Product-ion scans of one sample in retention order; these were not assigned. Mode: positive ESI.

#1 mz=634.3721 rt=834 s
634.366 / 25,
616.361 / 20,
581.240 / 42,
576.324 / 18,
544.302 / 32,
393.085 / 38,
337.026 / 45,
244.131 / 29,
232.089 / 100,
171.114 / 19,
154.064 / 19,
89.059 / 22,
83.048 / 24,
57.071 / 33

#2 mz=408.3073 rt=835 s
363.302 / 9,
301.107 / 9,
250.177 / 83,
164.104 / 22,
151.098 / 9,
150.088 / 16,
139.077 / 15,
136.074 / 16,
108.043 / 40,
97.066 / 9,
95.084 / 15,
94.026 / 57,
82.022 / 17,
81.019 / 100

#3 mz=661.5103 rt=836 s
661.511 / 100,
550.194 / 14,
489.712 / 3,
414.196 / 4,
404.997 / 2,
403.294 / 11,
389.276 / 1,
352.116 / 11,
336.263 / 3,
317.205 / 18,
262.114 / 9,
162.085 / 1,
133.084 / 3

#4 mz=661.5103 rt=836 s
661.511 / 46,
557.414 / 5,
536.080 / 17,
495.269 / 26,
421.292 / 23,
404.928 / 6,
404.295 / 50,
403.295 / 100,
386.270 / 6,
275.050 / 9,
213.043 / 6,
103.075 / 24,
89.059 / 15,
57.069 / 21

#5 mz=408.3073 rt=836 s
363.219 / 9,
266.171 / 15,
251.182 / 11,
250.178 / 55,
221.175 / 14,
206.152 / 13,
192.136 / 16,
165.111 / 10,
164.106 / 26,
150.088 / 15,
133.088 / 8,
94.026 / 30,
89.059 / 8,
81.019 / 100

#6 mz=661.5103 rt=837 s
661.513 / 100,
577.032 / 6,
573.495 / 1,
515.915 / 2,
450.312 / 2,
447.238 / 1,
404.293 / 5,
403.293 / 19,
355.223 / 4,
177.110 / 2,
135.081 / 2,
133.088 / 3,
117.961 / 3,
71.051 / 2

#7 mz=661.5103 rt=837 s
661.509 / 25,
440.230 / 5,
417.257 / 3,
405.298 / 7,
404.297 / 32,
403.293 / 100,
389.270 / 5,
282.218 / 18,
165.089 / 5,
136.038 / 5,
133.085 / 18,
89.057 / 4,
84.089 / 18,
73.029 / 19

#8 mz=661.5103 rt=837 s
526.291 / 27,
403.295 / 80,
367.131 / 26,
274.145 / 89,
167.086 / 7,
154.094 / 4,
154.048 / 100,
119.085 / 69,
93.069 / 22,
71.086 / 57,
71.050 / 59,
57.071 / 96

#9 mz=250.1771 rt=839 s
185.106 / 5,
185.088 / 37,
157.102 / 44,
92.929 / 100,
91.056 / 56,
70.064 / 87,
69.033 / 56,
61.027 / 44

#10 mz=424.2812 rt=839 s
386.190 / 52,
381.147 / 47,
343.188 / 37,
318.045 / 49,
268.146 / 38,
239.152 / 44,
238.150 / 20,
237.146 / 3,
196.113 / 54,
186.149 / 100,
161.029 / 21,
147.100 / 49,
89.058 / 51

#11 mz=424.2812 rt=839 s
386.211 / 100,
366.202 / 12,
293.124 / 24,
210.150 / 53,
183.116 / 36,
148.076 / 74,
140.965 / 75,
124.077 / 47,
121.103 / 45,
96.990 / 44,
73.028 / 43,
67.054 / 62

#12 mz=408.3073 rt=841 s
322.265 / 36,
306.240 / 24,
296.179 / 22,
273.039 / 30,
266.172 / 67,
251.176 / 27,
250.179 / 100,
241.091 / 32,
206.149 / 31,
151.101 / 50,
134.068 / 38,
130.047 / 45,
81.018 / 39,
69.071 / 36

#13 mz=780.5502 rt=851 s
780.548 / 84,
723.480 / 4,
722.470 / 9,
721.475 / 24,
713.417 / 2,
598.487 / 5,
597.487 / 12,
597.381 / 7,
575.543 / 4,
361.172 / 4,
184.073 / 100,
148.106 / 4,
146.983 / 13,
86.097 / 4

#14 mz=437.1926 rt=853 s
340.399 / 40,
340.200 / 24,
210.124 / 49,
190.099 / 41,
178.904 / 75,
159.116 / 39,
152.061 / 100,
86.097 / 61,
79.074 / 5,
79.053 / 95,
58.960 / 43,
57.032 / 57

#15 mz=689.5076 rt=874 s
689.508 / 100,
591.502 / 2,
579.955 / 2,
576.512 / 2,
557.460 / 1,
548.264 / 1,
438.290 / 6,
404.299 / 3,
403.294 / 11,
205.106 / 3,
165.089 / 1,
133.083 / 1,
103.040 / 2,
89.059 / 5

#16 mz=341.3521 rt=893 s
341.355 / 14,
251.177 / 2,
162.103 / 4,
132.166 / 3,
131.162 / 17,
130.159 / 100,
104.070 / 4,
100.074 / 7,
95.084 / 2,
84.089 / 5,
75.097 / 4,
58.073 / 3,
57.071 / 24

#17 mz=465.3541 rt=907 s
465.354 / 100,
353.232 / 1,
350.189 / 2,
338.236 / 5,
337.230 / 6,
311.088 / 4,
283.263 / 4,
263.156 / 2,
238.051 / 1,
218.149 / 2,
185.125 / 3,
184.887 / 1,
73.027 / 3

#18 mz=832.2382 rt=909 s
832.236 / 40,
578.132 / 9,
505.105 / 9,
459.308 / 7,
429.085 / 17,
357.064 / 9,
356.072 / 25,
355.069 / 100,
342.016 / 9,
341.016 / 14,
282.053 / 11,
281.051 / 23,
221.084 / 17,
73.048 / 9

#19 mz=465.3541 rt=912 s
407.202 / 18,
350.190 / 100,
333.206 / 15,
311.199 / 34,
241.157 / 47,
240.236 / 26,
214.251 / 21,
209.190 / 34,
184.891 / 34,
150.028 / 15,
89.059 / 47,
71.087 / 78,
58.073 / 62,
57.071 / 34

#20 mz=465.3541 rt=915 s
328.120 / 41,
313.163 / 29,
257.205 / 5,
256.208 / 59,
237.111 / 12,
114.981 / 100,
109.099 / 64,
89.058 / 97,
87.044 / 86

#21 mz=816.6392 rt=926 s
816.642 / 100,
799.421 / 8,
740.448 / 18,
535.098 / 10,
467.367 / 10,
330.314 / 8,
287.284 / 11,
184.073 / 10,
145.120 / 9,
133.084 / 33,
117.091 / 11,
91.075 / 9,
73.066 / 16,
57.071 / 11

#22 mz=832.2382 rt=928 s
832.238 / 53,
578.125 / 8,
504.111 / 13,
430.084 / 13,
429.086 / 15,
357.068 / 26,
356.072 / 36,
355.069 / 100,
295.101 / 12,
282.051 / 9,
281.050 / 52,
221.084 / 41,
210.034 / 8,
133.084 / 9

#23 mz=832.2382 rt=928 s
415.031 / 33,
357.064 / 16,
356.070 / 49,
355.070 / 94,
343.016 / 19,
341.016 / 69,
326.967 / 21,
281.049 / 80,
266.998 / 31,
223.084 / 16,
221.083 / 100,
207.032 / 33,
147.064 / 71,
73.046 / 46

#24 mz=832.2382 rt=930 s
357.070 / 18,
356.073 / 18,
355.072 / 100,
342.023 / 27,
341.018 / 25,
282.054 / 28,
281.052 / 97,
267.000 / 27,
222.086 / 20,
221.086 / 82,
207.034 / 38,
148.068 / 21,
147.067 / 55,
73.048 / 45

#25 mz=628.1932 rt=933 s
355.071 / 23,
282.054 / 26,
281.051 / 42,
270.279 / 22,
268.998 / 32,
267.999 / 23,
266.999 / 52,
223.063 / 59,
177.111 / 21,
167.071 / 27,
149.045 / 27,
147.066 / 48,
73.048 / 100,
58.042 / 24

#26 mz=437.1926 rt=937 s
437.188 / 64,
355.160 / 16,
333.143 / 26,
311.129 / 16,
283.262 / 14,
227.204 / 37,
174.138 / 74,
139.093 / 9,
121.103 / 5,
119.085 / 100,
97.100 / 51,
89.059 / 20

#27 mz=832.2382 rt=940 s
415.037 / 15,
357.069 / 15,
356.070 / 31,
355.069 / 100,
341.016 / 33,
283.052 / 18,
282.050 / 27,
281.049 / 95,
266.998 / 31,
222.085 / 23,
221.084 / 62,
207.030 / 28,
147.064 / 58,
73.047 / 53

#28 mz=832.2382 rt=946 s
832.243 / 40,
578.124 / 12,
505.106 / 9,
430.090 / 11,
429.090 / 15,
357.067 / 28,
356.071 / 38,
355.071 / 100,
295.104 / 10,
282.052 / 10,
281.051 / 68,
223.083 / 15,
222.088 / 11,
221.083 / 32

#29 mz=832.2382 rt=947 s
832.238 / 28,
505.100 / 7,
503.109 / 11,
430.093 / 6,
400.981 / 8,
369.121 / 7,
357.065 / 35,
356.069 / 33,
355.069 / 100,
282.048 / 17,
281.050 / 30,
222.084 / 7,
221.084 / 26,
147.065 / 7

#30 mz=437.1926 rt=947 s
437.188 / 71,
186.128 / 96,
182.154 / 25,
173.095 / 28,
163.056 / 100,
155.032 / 37,
111.118 / 37,
89.059 / 43,
86.006 / 8

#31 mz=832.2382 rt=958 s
415.042 / 24,
357.071 / 33,
356.072 / 33,
355.072 / 100,
341.020 / 46,
283.051 / 19,
282.053 / 27,
281.053 / 86,
267.000 / 32,
222.086 / 23,
221.086 / 76,
207.032 / 34,
147.066 / 58,
73.048 / 45

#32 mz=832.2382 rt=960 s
832.240 / 27,
579.128 / 6,
504.109 / 7,
503.108 / 10,
429.089 / 7,
358.071 / 6,
357.068 / 18,
356.072 / 28,
355.071 / 100,
341.022 / 6,
295.106 / 8,
281.051 / 34,
222.085 / 9,
221.086 / 24

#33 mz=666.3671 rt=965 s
666.370 / 11,
649.364 / 6,
623.317 / 13,
622.315 / 47,
621.314 / 100,
565.247 / 13,
509.186 / 3,
335.175 / 3,
279.265 / 4,
279.116 / 4,
243.153 / 4,
241.194 / 4,
235.119 / 6,
215.143 / 4

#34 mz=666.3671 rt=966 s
623.321 / 20,
622.320 / 40,
621.313 / 100,
566.252 / 7,
565.252 / 11,
509.183 / 8,
335.178 / 4,
280.123 / 5,
279.115 / 6,
241.058 / 6,
240.234 / 9,
150.135 / 7,
133.085 / 4,
88.047 / 7

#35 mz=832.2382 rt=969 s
415.039 / 15,
357.068 / 29,
356.070 / 32,
355.070 / 99,
341.019 / 34,
283.047 / 21,
282.051 / 34,
281.051 / 72,
266.999 / 17,
222.084 / 16,
221.084 / 71,
207.033 / 48,
147.065 / 55,
73.047 / 100

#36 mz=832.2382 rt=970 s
832.245 / 26,
505.106 / 9,
503.107 / 16,
432.082 / 5,
430.086 / 5,
429.089 / 14,
357.068 / 21,
356.071 / 45,
355.071 / 100,
295.102 / 8,
282.054 / 7,
281.053 / 20,
221.085 / 21,
147.064 / 5

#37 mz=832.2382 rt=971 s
400.986 / 18,
356.070 / 41,
355.070 / 96,
342.018 / 19,
341.020 / 36,
282.052 / 28,
281.052 / 100,
267.000 / 19,
222.085 / 30,
221.085 / 78,
207.033 / 26,
148.068 / 18,
147.067 / 41,
73.048 / 52

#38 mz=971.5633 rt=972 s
971.568 / 100,
938.573 / 1,
882.303 / 1,
860.452 / 1,
820.545 / 1,
806.576 / 2,
702.409 / 1,
700.945 / 1,
621.361 / 1,
620.353 / 1,
615.913 / 3,
528.966 / 1,
443.235 / 2,
363.826 / 2

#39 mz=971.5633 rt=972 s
971.565 / 100,
968.392 / 2,
928.454 / 1,
899.554 / 3,
883.843 / 2,
806.549 / 1,
784.760 / 1,
771.653 / 1,
695.388 / 3,
694.380 / 1,
261.099 / 3,
246.139 / 1,
186.092 / 1,
123.041 / 2

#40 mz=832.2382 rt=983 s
832.242 / 22,
577.129 / 5,
504.107 / 5,
503.106 / 9,
431.086 / 6,
429.088 / 20,
357.068 / 16,
356.071 / 22,
355.071 / 100,
295.103 / 9,
282.051 / 5,
281.051 / 30,
221.084 / 20,
147.066 / 6

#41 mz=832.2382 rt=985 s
832.239 / 33,
578.123 / 8,
577.127 / 10,
504.106 / 12,
503.107 / 18,
430.085 / 7,
429.087 / 16,
357.069 / 10,
356.072 / 35,
355.070 / 100,
295.101 / 7,
281.050 / 34,
221.086 / 25,
147.066 / 10

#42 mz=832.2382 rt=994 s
832.240 / 33,
578.124 / 8,
504.110 / 8,
503.107 / 26,
430.091 / 7,
429.090 / 14,
357.068 / 17,
356.072 / 30,
355.070 / 100,
295.103 / 9,
282.055 / 7,
281.050 / 30,
221.084 / 43,
147.066 / 7

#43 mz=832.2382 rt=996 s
416.036 / 13,
415.033 / 20,
357.069 / 14,
356.069 / 39,
355.069 / 100,
341.018 / 41,
327.964 / 11,
326.965 / 17,
282.053 / 34,
281.052 / 39,
222.085 / 23,
221.083 / 92,
147.065 / 40,
73.047 / 61

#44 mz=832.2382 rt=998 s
832.246 / 22,
577.126 / 6,
505.111 / 5,
504.108 / 8,
430.091 / 7,
429.090 / 15,
358.070 / 10,
357.068 / 23,
356.073 / 39,
355.071 / 100,
295.103 / 8,
282.053 / 12,
281.052 / 31,
221.085 / 33

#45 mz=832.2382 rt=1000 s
400.983 / 9,
357.068 / 14,
356.069 / 34,
355.070 / 100,
342.019 / 11,
341.018 / 16,
282.053 / 21,
281.051 / 69,
267.000 / 25,
221.085 / 75,
207.032 / 23,
149.061 / 10,
147.066 / 61,
73.047 / 57

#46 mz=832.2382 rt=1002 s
832.247 / 39,
505.111 / 8,
504.109 / 9,
503.111 / 17,
431.093 / 8,
430.094 / 11,
429.093 / 16,
357.073 / 15,
356.074 / 47,
355.073 / 100,
281.053 / 28,
222.086 / 13,
221.086 / 18,
147.065 / 15

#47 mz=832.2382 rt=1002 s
415.041 / 27,
357.071 / 34,
356.074 / 44,
355.072 / 100,
342.023 / 17,
341.020 / 22,
282.053 / 19,
281.053 / 79,
267.001 / 31,
222.090 / 21,
221.086 / 72,
207.032 / 17,
147.067 / 52,
73.048 / 38

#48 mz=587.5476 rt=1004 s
587.550 / 100,
516.454 / 1,
503.147 / 1,
309.190 / 1,
250.179 / 1,
177.162 / 2,
147.069 / 1,
133.088 / 2,
127.075 / 4

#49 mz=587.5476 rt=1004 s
587.549 / 100,
528.212 / 5,
471.327 / 10,
314.246 / 5,
311.296 / 7,
285.219 / 8,
250.176 / 8,
249.160 / 5,
210.994 / 5,
165.094 / 8,
159.117 / 6,
132.051 / 17,
131.035 / 6,
59.051 / 9

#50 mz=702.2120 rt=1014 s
446.120 / 21,
445.121 / 22,
431.089 / 18,
430.090 / 22,
429.090 / 41,
373.100 / 18,
372.101 / 34,
371.102 / 100,
356.069 / 20,
355.071 / 67,
341.018 / 21,
297.084 / 32,
281.052 / 16,
223.065 / 34

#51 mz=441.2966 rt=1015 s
324.992 / 12,
207.031 / 16,
205.805 / 3,
203.805 / 31,
176.145 / 6,
161.042 / 48,
159.118 / 47,
86.095 / 63,
75.024 / 13,
73.047 / 100,
73.027 / 25,
59.062 / 12

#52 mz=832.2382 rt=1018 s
832.241 / 24,
577.127 / 5,
505.107 / 7,
504.112 / 10,
430.091 / 6,
429.092 / 7,
369.121 / 8,
357.070 / 18,
356.073 / 11,
355.072 / 100,
295.102 / 6,
283.046 / 6,
281.052 / 38,
221.086 / 26

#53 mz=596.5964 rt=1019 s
596.605 / 100,
534.356 / 1,
435.065 / 1,
411.209 / 1,
398.234 / 1,
358.363 / 1,
354.302 / 2,
341.366 / 1,
340.361 / 7,
330.334 / 2,
312.331 / 1,
311.298 / 1,
283.267 / 9,
153.054 / 1

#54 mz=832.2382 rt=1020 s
415.042 / 14,
357.072 / 21,
356.074 / 53,
355.073 / 100,
343.019 / 12,
341.022 / 34,
326.968 / 18,
281.053 / 63,
267.002 / 35,
222.089 / 15,
221.087 / 92,
207.033 / 17,
147.066 / 40,
73.048 / 41

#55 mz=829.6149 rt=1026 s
829.612 / 100,
546.637 / 3,
531.360 / 4,
511.245 / 5,
503.108 / 9,
429.085 / 17,
415.031 / 5,
356.068 / 15,
355.068 / 71,
337.233 / 2,
295.099 / 2,
281.050 / 24,
221.084 / 9,
147.063 / 6

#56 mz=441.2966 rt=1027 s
441.302 / 100,
416.763 / 2,
382.197 / 1,
351.215 / 1,
323.129 / 1,
315.159 / 14,
249.874 / 1,
212.203 / 1,
202.962 / 3,
189.016 / 1,
171.010 / 1,
133.086 / 3,
101.095 / 3,
89.060 / 3

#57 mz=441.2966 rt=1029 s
357.204 / 52,
296.089 / 24,
281.089 / 18,
235.148 / 17,
201.037 / 14,
147.065 / 19,
133.124 / 4,
133.100 / 72,
89.058 / 14,
86.098 / 20,
74.033 / 15,
73.045 / 45,
73.027 / 100,
71.085 / 33

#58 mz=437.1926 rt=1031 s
437.198 / 100,
417.960 / 1,
394.366 / 1,
392.353 / 2,
384.328 / 4,
336.133 / 1,
315.172 / 1,
258.245 / 2,
189.015 / 1,
171.005 / 3,
133.089 / 1,
107.011 / 1,
83.086 / 2,
73.066 / 4

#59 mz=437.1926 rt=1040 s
437.191 / 74,
315.158 / 29,
252.098 / 11,
233.092 / 11,
231.091 / 17,
174.127 / 23,
141.017 / 63,
101.902 / 12,
74.060 / 4,
74.032 / 100,
57.070 / 47,
55.055 / 94

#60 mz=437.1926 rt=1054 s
437.199 / 100,
315.161 / 1,
303.233 / 1,
290.140 / 2,
284.812 / 1,
213.073 / 2,
200.168 / 3,
189.164 / 2,
133.088 / 3,
107.009 / 1,
89.050 / 3,
57.069 / 3

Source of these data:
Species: Tolypocladium inflatum
Instrument: 6545 Q-TOF LC/MS
Preparation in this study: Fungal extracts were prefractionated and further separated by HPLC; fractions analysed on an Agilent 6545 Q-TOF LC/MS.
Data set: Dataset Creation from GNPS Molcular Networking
